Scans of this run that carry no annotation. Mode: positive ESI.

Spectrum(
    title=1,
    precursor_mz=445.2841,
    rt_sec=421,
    MZ=[103.034,117.091,133.085,212.896,271.187,273.052,282.123,290.004,300.856,302.009,309.189,345.718,357.081,375.202,392.073,397.049,397.238,406.166,410.029,415.263,439.240,443.284],
    rel=[56.2,68.6,100.0,36.2,32.4,31.4,31.4,22.9,23.8,34.3,64.7,38.1,29.5,35.2,30.5,35.2,31.4,46.7,30.5,34.3,29.5,25.7]
)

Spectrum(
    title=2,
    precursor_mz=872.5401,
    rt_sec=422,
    MZ=[220.804,279.090,310.153,333.313,448.113,449.879,452.866,465.192,574.974,595.995,632.071,640.187,641.006,682.968,722.765,725.780,727.377,739.674,744.168,795.196,855.586,856.572],
    rel=[22.9,85.4,72.9,25.0,31.2,87.5,68.8,100.0,70.8,62.5,70.8,35.4,20.8,79.2,52.1,47.9,45.8,58.3,43.8,52.1,58.3,60.4]
)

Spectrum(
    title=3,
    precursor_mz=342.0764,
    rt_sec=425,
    MZ=[142.054,168.070,269.083,270.049,277.049,279.050,283.028,285.063,288.092,291.062,296.047,297.049,303.073,324.065,325.068,326.071,327.055,342.074],
    rel=[3.0,2.4,2.9,4.6,3.3,3.1,4.0,2.2,6.2,2.2,4.3,4.0,2.4,73.7,19.9,14.9,3.5,100.0]
)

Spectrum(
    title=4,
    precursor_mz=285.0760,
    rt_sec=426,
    MZ=[98.993,106.068,116.042,117.051,118.048,125.009,143.055,194.094,255.090,255.747,257.120,258.080,258.868,259.070,269.046,269.180,285.075],
    rel=[2.6,2.6,2.6,2.5,2.4,5.0,2.5,3.2,2.0,1.1,3.2,2.4,1.3,1.8,2.8,1.9,100.0]
)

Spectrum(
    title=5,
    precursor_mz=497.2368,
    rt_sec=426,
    MZ=[117.067,131.087,135.108,143.076,188.086,257.185,273.057,284.997,285.185,286.182,287.191,303.055,303.189,303.749,304.191,321.197,323.074,405.072,434.075,434.930,464.219,470.026],
    rel=[8.5,6.5,8.0,9.1,10.2,21.3,6.7,9.5,33.4,6.3,6.2,7.3,100.0,6.5,43.6,21.8,7.0,7.0,6.5,6.7,8.7,7.2]
)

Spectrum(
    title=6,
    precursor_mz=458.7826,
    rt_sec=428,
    MZ=[99.088,103.036,126.003,133.092,244.867,283.175,302.035,326.064,334.193,334.825,346.824,352.959,353.249,355.848,356.906,357.210,381.965,397.222,404.033,408.228,443.215,456.883],
    rel=[40.6,74.8,28.5,63.4,30.1,100.0,33.3,30.9,30.9,33.3,35.0,31.7,31.7,39.0,29.3,35.8,30.1,34.2,28.5,43.9,34.2,42.3]
)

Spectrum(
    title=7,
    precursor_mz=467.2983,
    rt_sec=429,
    MZ=[133.082,144.014,265.174,266.915,267.179,283.168,309.065,309.193,321.973,324.148,328.103,331.867,335.999,353.224,355.212,371.215,384.936,409.312,430.229,441.273,459.867,465.185],
    rel=[100.0,15.0,16.3,13.2,15.4,19.4,26.0,48.0,17.2,11.9,18.9,23.4,15.4,17.2,18.5,12.3,16.3,23.8,16.3,15.0,12.8,15.4]
)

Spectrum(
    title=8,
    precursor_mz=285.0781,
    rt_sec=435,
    MZ=[97.058,103.046,118.000,118.060,119.068,125.009,131.062,152.020,159.888,192.079,204.233,231.201,249.159,257.073,285.079],
    rel=[1.6,5.3,0.8,6.7,3.4,4.8,3.4,3.1,3.2,3.1,2.1,4.3,1.4,3.4,100.0]
)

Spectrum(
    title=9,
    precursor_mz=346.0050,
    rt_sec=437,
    MZ=[95.059,97.068,97.959,111.082,112.097,123.018,141.986,257.914,258.051,259.035,282.083,283.193,284.696,286.968,297.047,297.201,302.038,303.015,308.097,344.068,344.188,344.285],
    rel=[41.5,100.0,33.0,34.0,48.9,42.6,33.0,35.1,81.9,35.1,30.9,37.2,37.2,25.5,44.7,36.2,39.4,80.9,45.7,76.6,39.4,28.7]
)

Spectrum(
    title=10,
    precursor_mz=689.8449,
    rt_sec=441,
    MZ=[102.051,110.074,113.033,115.046,120.089,127.045,129.105,322.193,339.133,340.162,342.169,402.148,448.241,527.775,528.299,572.262,577.060,580.269,581.278,614.810,679.344,685.326],
    rel=[23.7,68.4,12.2,13.6,18.3,22.7,23.0,20.2,12.5,16.6,14.6,26.4,16.0,19.2,13.1,13.9,13.1,100.0,28.4,13.6,20.1,15.1]
)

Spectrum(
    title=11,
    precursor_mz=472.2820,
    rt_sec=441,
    MZ=[95.080,103.036,109.074,110.073,117.068,118.054,120.074,257.144,262.114,263.089,284.238,308.045,313.022,313.848,317.100,317.857,326.023,334.836,377.946,386.143,417.934,462.839],
    rel=[57.1,100.0,58.3,83.3,47.6,39.3,42.8,36.9,45.2,47.6,46.4,35.7,31.0,42.8,64.3,45.2,58.3,46.4,67.9,32.2,54.8,35.7]
)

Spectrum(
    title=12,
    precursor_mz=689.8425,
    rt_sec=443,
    MZ=[110.069,120.076,127.053,129.099,322.182,385.145,405.711,448.224,449.718,451.226,452.229,500.759,514.761,550.797,580.261,581.271,614.808,615.307,671.324,679.335,680.313,685.350],
    rel=[100.0,35.8,13.7,54.8,31.9,22.1,14.5,15.5,27.8,29.2,15.8,19.1,19.4,14.2,78.5,18.5,13.0,16.7,17.6,50.6,23.9,16.7]
)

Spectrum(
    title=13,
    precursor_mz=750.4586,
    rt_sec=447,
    MZ=[98.093,105.067,116.128,117.060,144.093,158.099,323.034,339.206,399.254,413.252,416.270,452.286,475.863,518.197,519.906,535.914,575.359,576.368,587.986,606.370,698.680,750.466],
    rel=[57.8,35.1,31.2,28.6,28.6,26.6,27.9,52.0,29.9,48.7,26.0,31.8,35.7,26.6,26.0,26.6,29.9,26.6,27.9,79.2,28.6,100.0]
)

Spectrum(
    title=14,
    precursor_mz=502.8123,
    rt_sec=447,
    MZ=[95.039,103.032,106.059,113.052,115.067,133.089,184.886,260.891,269.032,284.107,291.131,292.190,326.080,342.856,342.955,345.890,385.921,389.870,407.025,412.015,439.971,459.299],
    rel=[28.9,30.9,20.1,32.2,28.2,30.9,34.2,16.8,23.5,30.9,22.8,25.5,100.0,20.8,24.8,38.3,24.2,29.5,22.8,26.2,28.2,38.3]
)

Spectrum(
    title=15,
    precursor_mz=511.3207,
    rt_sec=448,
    MZ=[87.048,99.086,100.073,133.076,251.275,285.348,286.206,298.951,301.063,307.184,333.242,350.119,351.186,352.970,355.201,386.902,421.259,452.942,454.122,466.189,485.006,509.618],
    rel=[48.7,75.6,36.5,100.0,32.2,28.7,30.4,28.7,41.7,35.6,46.1,52.2,31.3,40.0,35.6,28.7,31.3,35.6,38.3,38.3,28.7,30.4]
)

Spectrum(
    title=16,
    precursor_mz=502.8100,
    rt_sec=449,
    MZ=[102.029,103.041,133.086,253.176,275.181,276.145,309.189,312.926,320.954,346.138,353.200,371.037,382.905,389.221,413.838,426.080,432.833,438.093,441.221,444.965,447.871,466.096],
    rel=[31.7,80.8,100.0,35.8,24.2,33.3,26.7,22.5,25.8,23.3,25.0,21.7,35.0,20.0,26.7,30.8,21.7,40.0,21.7,26.7,21.7,37.5]
)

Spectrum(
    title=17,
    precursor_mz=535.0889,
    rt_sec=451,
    MZ=[100.004,103.028,109.041,123.016,124.016,270.048,274.039,297.061,297.864,313.047,315.066,316.050,341.029,359.055,360.054,361.064,366.936,376.909,444.011,460.021,487.829,535.092],
    rel=[4.5,5.5,18.0,14.6,4.9,4.7,6.0,15.8,4.1,52.4,11.1,6.9,10.0,100.0,19.5,16.3,4.7,4.9,4.6,5.4,6.0,59.2]
)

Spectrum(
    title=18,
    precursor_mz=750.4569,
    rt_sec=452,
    MZ=[102.081,117.064,278.139,300.151,310.873,339.194,396.952,416.794,524.301,549.082,574.341,587.106,592.367,593.378,606.375,607.377,607.978,614.013,621.847,666.040,672.979,718.422],
    rel=[15.5,16.6,17.7,15.9,18.8,16.2,15.9,15.9,15.1,16.6,20.7,21.8,100.0,22.9,38.0,44.3,17.3,24.7,15.5,16.6,16.2,27.7]
)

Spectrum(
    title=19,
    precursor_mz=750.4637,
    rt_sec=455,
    MZ=[102.087,103.054,127.074,144.101,289.170,339.213,381.210,399.233,413.253,417.238,449.272,450.270,465.222,542.357,560.343,561.341,586.348,592.369,593.364,594.374,599.818,750.457],
    rel=[29.2,8.6,12.2,16.1,6.7,16.9,22.3,21.4,30.0,7.7,16.4,15.8,6.5,8.2,23.9,9.1,11.2,100.0,46.6,16.2,6.4,88.9]
)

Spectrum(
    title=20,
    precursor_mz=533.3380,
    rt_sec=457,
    MZ=[102.051,109.047,189.243,256.028,283.171,297.042,298.063,305.677,313.048,315.037,337.088,352.918,359.058,359.204,360.054,361.055,371.031,380.877,392.856,401.955,427.098,437.921],
    rel=[7.0,15.6,6.3,7.6,7.9,6.2,6.2,8.6,42.2,10.8,6.8,7.1,100.0,7.0,21.4,9.5,7.0,6.8,6.5,6.3,7.3,7.1]
)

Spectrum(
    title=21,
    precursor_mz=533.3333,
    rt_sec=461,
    MZ=[109.042,134.084,273.052,278.074,288.012,296.042,304.858,313.053,315.036,327.207,336.852,341.053,351.196,353.930,359.066,361.143,387.856,395.163,452.923,454.954,469.223,479.960],
    rel=[75.2,18.0,22.2,22.2,20.1,18.0,18.0,44.3,26.3,21.7,21.1,24.2,19.6,21.7,100.0,24.7,19.6,21.7,18.0,23.2,18.6,21.7]
)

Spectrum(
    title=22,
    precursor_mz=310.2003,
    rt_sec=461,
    MZ=[99.046,116.086,121.106,149.125,310.202],
    rel=[7.1,19.0,36.4,16.8,100.0]
)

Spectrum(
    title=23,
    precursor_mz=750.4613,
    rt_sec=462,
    MZ=[100.075,102.075,127.075,144.097,302.190,339.213,363.211,381.233,382.218,399.249,413.254,414.284,449.273,542.331,543.339,560.341,574.348,592.365,593.372,594.381,732.477,750.461],
    rel=[7.1,17.6,8.8,35.7,18.8,15.1,7.4,27.0,13.9,11.4,35.5,7.1,10.6,11.2,9.9,18.7,10.2,100.0,35.2,8.7,7.1,99.3]
)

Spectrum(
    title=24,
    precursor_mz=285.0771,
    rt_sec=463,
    MZ=[89.884,90.044,91.049,98.995,104.041,110.994,117.062,118.065,119.064,125.030,234.756,240.037,257.098,257.234,257.904,259.098,285.078],
    rel=[0.5,3.2,2.7,2.6,6.3,3.5,5.9,1.6,3.6,2.5,1.1,1.7,0.8,1.8,0.7,1.9,100.0]
)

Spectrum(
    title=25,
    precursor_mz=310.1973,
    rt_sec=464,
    MZ=[121.096,131.903,161.156,247.037,251.145,277.198,291.157,310.195],
    rel=[10.5,10.9,2.8,2.1,9.1,13.3,10.5,100.0]
)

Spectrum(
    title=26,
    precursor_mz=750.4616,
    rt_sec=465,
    MZ=[95.040,102.065,144.102,289.178,302.198,325.183,339.213,340.214,347.207,381.224,399.237,413.247,449.269,539.311,542.327,560.346,592.363,593.368,594.362,689.960,718.421,750.465],
    rel=[7.4,10.3,22.9,10.0,11.0,8.3,20.7,8.2,11.6,39.2,11.3,51.1,17.3,7.9,17.8,26.2,96.6,38.2,18.8,7.9,24.6,100.0]
)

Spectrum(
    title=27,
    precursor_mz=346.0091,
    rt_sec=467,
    MZ=[69.001,97.068,98.077,99.940,111.091,112.961,114.988,130.077,133.083,257.052,258.041,282.835,282.960,302.015,304.020,308.127,322.314],
    rel=[9.7,45.6,16.5,17.5,54.3,21.9,11.7,20.4,18.4,11.2,21.4,5.8,13.1,100.0,9.7,9.7,7.8]
)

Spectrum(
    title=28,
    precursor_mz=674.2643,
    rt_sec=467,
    MZ=[95.088,109.093,119.085,307.205,309.237,325.219,327.232,328.231,359.198,360.191,361.209,480.221,481.223,482.230,498.231,499.229,500.234,577.048,674.259],
    rel=[3.3,6.8,3.8,4.0,3.1,11.0,12.0,9.4,23.6,5.7,6.0,33.0,14.1,4.4,100.0,19.1,13.9,3.3,87.8]
)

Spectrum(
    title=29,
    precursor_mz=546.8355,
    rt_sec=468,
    MZ=[103.031,109.070,113.955,131.094,137.113,239.037,309.218,315.254,355.942,361.956,365.031,371.894,392.931,413.900,420.462,423.905,430.901,483.935,485.944,486.946,488.291,531.254],
    rel=[100.0,36.8,40.0,39.2,29.6,28.8,26.4,38.4,39.2,36.0,46.4,39.2,24.0,30.4,29.6,41.6,45.6,30.4,32.8,42.4,25.6,34.4]
)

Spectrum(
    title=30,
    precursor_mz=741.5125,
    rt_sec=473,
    MZ=[103.057,110.068,112.079,115.084,120.079,121.079,129.099,284.102,287.140,326.131,327.139,338.171,343.164,398.183,452.172,496.187,507.745,538.294,539.290,633.222,685.361,686.369],
    rel=[18.6,65.8,27.9,32.4,79.0,18.0,27.6,17.4,21.6,21.3,20.7,18.9,25.2,20.1,17.7,29.4,17.4,100.0,20.1,22.2,64.8,38.4]
)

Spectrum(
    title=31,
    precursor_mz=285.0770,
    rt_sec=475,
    MZ=[91.061,105.045,113.014,113.050,114.007,117.056,122.139,148.893,156.872,193.133,194.093,214.258,251.093,257.086,259.092,285.078],
    rel=[2.9,4.3,4.2,4.3,2.4,4.1,1.3,0.9,4.4,2.9,3.3,1.6,2.7,4.8,4.9,100.0]
)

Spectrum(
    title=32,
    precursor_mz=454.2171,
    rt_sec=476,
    MZ=[94.067,105.065,106.063,117.080,132.010,134.995,145.083,161.089,262.148,269.853,278.190,278.934,300.915,337.956,342.062,353.069,376.822,378.876,387.839,391.803,394.020,420.161],
    rel=[23.8,59.3,21.2,39.7,29.6,13.2,21.7,21.7,21.2,19.6,100.0,11.1,14.3,16.9,15.4,14.3,12.7,14.3,14.8,10.1,25.4,9.0]
)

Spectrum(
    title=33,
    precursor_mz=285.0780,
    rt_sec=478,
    MZ=[91.066,105.034,114.005,116.050,117.073,118.063,125.014,142.176,153.012,154.191,240.780,257.080,268.815,275.113,283.067,285.077],
    rel=[3.0,5.2,2.2,4.7,3.3,3.2,2.9,0.5,3.6,1.3,0.8,5.7,3.0,0.7,3.4,100.0]
)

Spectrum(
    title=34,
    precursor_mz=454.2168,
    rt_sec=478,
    MZ=[91.043,97.020,105.061,106.070,116.062,117.069,155.088,217.915,278.191,279.187,294.853,323.827,325.081,327.877,337.881,340.979,351.082,352.983,377.910,400.790,421.212,454.218],
    rel=[18.4,7.8,7.3,7.6,8.4,13.1,6.4,10.7,66.5,12.4,6.4,6.0,6.2,8.0,7.1,7.5,7.8,8.9,6.6,17.8,6.6,100.0]
)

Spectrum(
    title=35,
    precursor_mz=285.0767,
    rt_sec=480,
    MZ=[76.020,104.068,117.054,119.071,141.035,205.944,206.250,241.939,257.074,259.089,262.770,285.074],
    rel=[0.7,1.8,2.7,3.1,2.2,0.8,1.5,1.2,11.5,2.4,2.4,100.0]
)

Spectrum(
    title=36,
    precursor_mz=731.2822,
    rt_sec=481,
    MZ=[136.081,159.109,278.180,326.222,328.208,363.197,375.963,383.447,410.186,456.365,515.891,537.242,555.248,556.249,580.840,586.444,597.290,624.689,630.083,630.400,637.997,728.429],
    rel=[17.2,15.8,17.6,37.0,18.3,17.6,14.3,16.9,20.9,16.5,13.9,37.4,100.0,26.0,14.6,24.9,23.1,22.7,13.6,20.9,17.6,13.9]
)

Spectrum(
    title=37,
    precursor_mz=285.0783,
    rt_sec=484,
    MZ=[91.054,103.970,105.072,109.068,113.014,114.006,116.047,117.055,119.067,132.958,141.073,143.085,164.054,206.069,248.129,257.081,271.040,271.827],
    rel=[48.0,13.7,19.2,54.8,38.4,50.7,85.0,100.0,76.8,57.6,42.5,20.6,39.7,56.2,16.4,97.3,49.4,57.6]
)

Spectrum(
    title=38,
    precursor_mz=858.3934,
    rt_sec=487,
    MZ=[110.067,120.078,127.046,136.073,300.157,309.244,326.175,351.142,398.160,410.273,418.243,427.265,465.169,470.229,477.237,547.926,655.955,692.706,799.703,800.529,819.769,823.355],
    rel=[39.2,100.0,35.1,76.3,41.2,40.2,84.5,38.1,89.7,41.2,38.1,37.1,42.3,36.1,36.1,50.5,45.4,37.1,58.7,54.6,42.3,59.8]
)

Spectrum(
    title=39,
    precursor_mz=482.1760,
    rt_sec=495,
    MZ=[106.059,124.105,153.070,253.192,257.960,262.158,263.153,301.106,305.169,305.863,306.143,307.176,324.132,345.940,352.105,360.162,381.210,389.996,415.068,438.180,443.025,464.961],
    rel=[23.8,32.6,34.0,31.3,25.9,73.5,30.6,34.0,28.6,30.6,100.0,26.5,68.7,23.1,33.3,34.7,27.2,30.6,22.4,34.7,32.6,22.4]
)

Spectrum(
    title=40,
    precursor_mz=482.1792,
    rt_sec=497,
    MZ=[105.034,114.062,128.070,130.074,262.164,263.159,271.957,288.119,289.131,300.800,301.144,302.053,306.157,307.138,324.134,345.994,359.037,367.919,369.878,378.816,403.869,419.967],
    rel=[15.4,21.5,20.6,17.8,100.0,23.8,25.2,19.2,15.4,13.1,20.1,13.5,68.2,24.8,22.4,20.1,18.2,15.4,15.9,13.5,13.5,18.2]
)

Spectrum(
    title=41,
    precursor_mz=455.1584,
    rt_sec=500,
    MZ=[112.109,255.207,256.045,269.136,282.884,285.990,299.992,333.150,337.889,339.030,345.920,347.073,347.154,367.713,367.875,388.130,411.181,412.155,413.158,431.862,437.169],
    rel=[100.0,4.3,22.2,16.7,24.7,21.0,22.8,22.8,11.7,30.9,29.0,7.4,12.3,5.6,6.2,7.4,75.3,13.0,30.2,21.0,15.4]
)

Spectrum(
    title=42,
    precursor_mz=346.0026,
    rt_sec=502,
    MZ=[95.058,97.073,103.931,111.092,112.091,114.958,167.974,209.090,225.947,258.019,275.995,277.208,294.229,296.917,297.046,300.712,302.017,312.264,321.037,325.391,325.773,327.207],
    rel=[30.2,34.0,5.7,74.2,71.0,15.7,36.5,20.1,18.9,10.1,5.0,72.9,18.9,22.0,17.0,17.6,100.0,23.9,26.4,14.5,5.0,18.2]
)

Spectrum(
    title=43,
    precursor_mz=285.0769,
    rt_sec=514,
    MZ=[91.051,103.053,105.068,115.037,117.050,118.068,119.108,120.075,140.012,166.060,186.028,193.082,243.812,257.102,258.070,259.077,270.064,285.076],
    rel=[2.3,2.6,2.5,2.6,10.0,2.9,2.0,1.2,2.0,0.6,1.2,2.2,1.2,2.0,2.5,1.5,1.6,100.0]
)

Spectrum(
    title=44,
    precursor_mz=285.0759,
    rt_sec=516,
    MZ=[103.067,105.024,113.014,115.942,116.046,117.051,125.014,128.023,139.994,257.098,259.059,259.235,268.050,285.077],
    rel=[3.5,4.0,3.6,1.2,2.6,2.8,2.6,2.3,0.6,3.1,3.4,1.5,1.9,100.0]
)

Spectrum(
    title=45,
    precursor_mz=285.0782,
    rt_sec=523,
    MZ=[89.033,91.051,100.994,105.045,108.052,113.150,116.046,118.070,125.006,127.035,134.058,143.052,154.063,172.057,191.094,193.088,255.924,256.866,256.985,257.096,265.931,285.077],
    rel=[2.9,8.5,2.9,3.1,4.6,1.0,8.0,3.5,4.1,2.6,4.0,3.4,3.1,2.0,2.3,1.9,0.9,2.1,1.0,2.9,0.8,100.0]
)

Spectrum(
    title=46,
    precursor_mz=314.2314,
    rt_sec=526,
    MZ=[97.097,114.980,149.961,150.076,277.173,290.010,297.238,308.905,314.232],
    rel=[14.1,7.4,7.7,2.8,16.9,9.2,10.6,10.6,100.0]
)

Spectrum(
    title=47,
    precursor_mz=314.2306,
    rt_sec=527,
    MZ=[109.086,255.156,255.832,295.096,295.201,312.215,314.230],
    rel=[25.1,3.4,5.4,18.2,14.8,37.4,100.0]
)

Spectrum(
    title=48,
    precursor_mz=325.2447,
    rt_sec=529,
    MZ=[91.064,93.067,95.026,105.085,108.085,135.071,255.193,258.057,262.087,263.225,272.197,273.191,273.298,281.971,285.029,288.993,290.225,290.880,291.104,291.188,292.207,293.288],
    rel=[23.5,24.7,25.3,30.0,29.4,28.2,7.6,21.2,22.9,26.5,85.3,100.0,12.4,36.5,17.7,19.4,38.2,8.8,19.4,8.2,13.5,12.4]
)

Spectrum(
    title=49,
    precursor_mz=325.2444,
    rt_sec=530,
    MZ=[97.056,105.066,106.067,107.079,109.035,111.951,115.049,176.825,248.112,255.160,262.946,263.200,267.160,269.134,272.192,273.208,274.183,288.746,290.201,291.201,303.355,308.211],
    rel=[50.0,40.9,45.5,100.0,22.7,43.2,30.7,37.5,55.7,28.4,43.2,48.9,51.1,47.7,51.1,84.1,59.1,33.0,37.5,71.6,21.6,37.5]
)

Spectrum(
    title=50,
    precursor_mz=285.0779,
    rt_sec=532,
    MZ=[89.031,91.059,94.068,100.985,104.040,105.082,117.059,118.064,126.107,138.991,143.045,144.048,167.077,215.066,252.123,253.056,258.062,264.967,276.224,282.860,285.076],
    rel=[4.1,2.2,1.8,2.8,0.8,3.3,9.9,3.1,3.5,3.1,2.8,2.0,3.3,1.2,1.3,1.1,2.9,0.8,2.0,1.5,100.0]
)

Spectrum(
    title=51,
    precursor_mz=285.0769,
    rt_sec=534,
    MZ=[98.990,100.984,105.028,114.005,116.047,117.049,125.025,130.034,153.065,154.047,155.076,222.103,240.015,255.077,257.113,259.071,285.077],
    rel=[4.3,3.0,4.7,3.8,5.3,2.5,7.4,2.7,4.2,4.2,4.6,3.9,0.9,3.5,3.6,4.9,100.0]
)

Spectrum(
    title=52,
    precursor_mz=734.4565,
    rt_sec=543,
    MZ=[96.043,98.094,101.052,116.069,158.115,204.955,280.137,302.213,325.183,357.132,366.187,369.407,389.991,420.859,471.389,590.390,591.403,592.377,593.806,599.889,614.953,734.459],
    rel=[11.2,13.3,15.8,16.1,12.7,16.7,12.1,21.0,17.0,11.8,12.4,10.9,11.2,11.5,14.1,100.0,33.7,11.8,11.8,11.5,13.0,31.1]
)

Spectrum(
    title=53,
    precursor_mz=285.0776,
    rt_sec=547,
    MZ=[91.061,98.992,104.040,105.034,117.990,125.004,126.001,133.047,135.038,143.061,146.053,147.049,152.028,169.146,196.035,204.110,204.967,257.083,263.138,270.030,285.077],
    rel=[2.4,2.4,7.2,2.6,1.6,2.2,2.3,4.7,1.4,3.8,3.0,0.6,2.1,3.3,4.6,2.5,0.6,2.0,2.6,1.9,100.0]
)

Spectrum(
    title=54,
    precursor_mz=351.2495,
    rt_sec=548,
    MZ=[105.063,271.201,279.003,279.201,285.269,287.117,295.239,297.208,299.266,300.951,303.220,311.891,314.974,315.234,316.228],
    rel=[43.6,23.8,34.6,44.6,48.5,10.9,23.8,100.0,27.7,40.6,37.6,57.4,10.9,98.0,49.5]
)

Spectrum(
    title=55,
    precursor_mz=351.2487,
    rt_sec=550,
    MZ=[104.049,107.077,121.104,157.095,210.011,245.183,268.947,269.218,285.243,288.203,297.217,297.365,297.797,298.226,303.239,303.843,304.228,315.244,316.239,320.294,332.846,344.978],
    rel=[39.4,24.1,32.8,30.7,11.7,14.6,24.8,27.7,24.1,31.4,100.0,16.8,5.8,41.6,32.8,5.8,24.8,35.0,24.8,25.5,10.2,24.1]
)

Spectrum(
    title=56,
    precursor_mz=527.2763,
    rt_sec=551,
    MZ=[106.081,107.087,121.087,121.133,231.788,264.893,269.257,279.204,285.232,293.106,297.221,315.228,316.261,324.141,333.245,337.107,351.256,355.768,395.209,402.928,472.291,510.873],
    rel=[13.3,30.7,11.8,13.0,14.5,12.1,16.8,20.9,17.4,24.5,51.3,100.0,21.8,12.1,48.4,14.5,31.0,14.7,12.1,15.0,12.7,12.4]
)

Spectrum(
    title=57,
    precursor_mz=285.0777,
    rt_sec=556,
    MZ=[91.051,92.050,104.053,116.050,116.973,117.055,125.007,127.005,133.057,137.947,140.016,144.060,193.084,255.082,257.071,257.193,269.042,269.188,285.077],
    rel=[3.2,3.8,1.0,3.3,1.0,2.2,2.8,2.7,3.3,1.5,4.5,2.4,3.4,1.9,2.5,0.9,2.5,2.6,100.0]
)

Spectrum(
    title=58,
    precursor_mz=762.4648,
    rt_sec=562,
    MZ=[110.066,113.057,116.073,120.076,285.161,314.971,353.804,403.945,414.186,418.982,451.816,501.911,543.911,549.730,572.331,574.333,575.030,587.711,604.373,731.454,732.384,762.465],
    rel=[66.2,47.2,63.0,58.3,33.9,32.3,46.5,40.9,35.4,36.2,36.2,33.9,33.1,34.6,57.5,37.8,35.4,37.8,71.6,40.9,33.1,100.0]
)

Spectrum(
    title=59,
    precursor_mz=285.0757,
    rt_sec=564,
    MZ=[57.038,104.002,116.045,117.057,118.062,125.022,139.005,140.011,142.046,143.967,156.030,177.028,192.080,257.073,258.089,276.016,281.814,285.079],
    rel=[2.5,2.2,2.6,6.8,4.1,2.4,3.6,2.5,3.2,1.0,2.2,0.8,3.0,2.5,3.0,3.8,1.5,100.0]
)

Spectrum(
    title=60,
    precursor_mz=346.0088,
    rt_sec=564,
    MZ=[99.093,111.121,112.094,126.064,135.997,148.980,258.029,264.980,287.044,302.020,305.034,311.238,324.797,326.102,326.905,327.200,346.004],
    rel=[22.3,25.7,69.3,8.4,5.4,23.8,77.7,22.3,8.4,100.0,15.3,4.9,8.9,12.4,8.9,21.3,32.7]
)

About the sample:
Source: Homo sapiens
MS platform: micrOTOF-Q II
Preparation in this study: Venous blood extracted with acetonitrile-methanol (1:1); reverse phase C18 LC, electrospray positive mode on a micrOTOF-Q II.
Sample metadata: material: blood; clinical group: COVID-19 (SARS-CoV-2), hospitalized; method: reverse phase C18, ESI positive, micrOTOF-Q II; extract: acetonitrile-methanol (1:1)
Study: Randomized clinical trial for the treatment of moderate to severe cases of the disease caused by the new coronavirus-2019 with chloroquine and placebo versus chloroquine and colchicine
Keywords: SARS-CoV-2, Covid-19, chloroquine, colchicine, CoronaMassKB
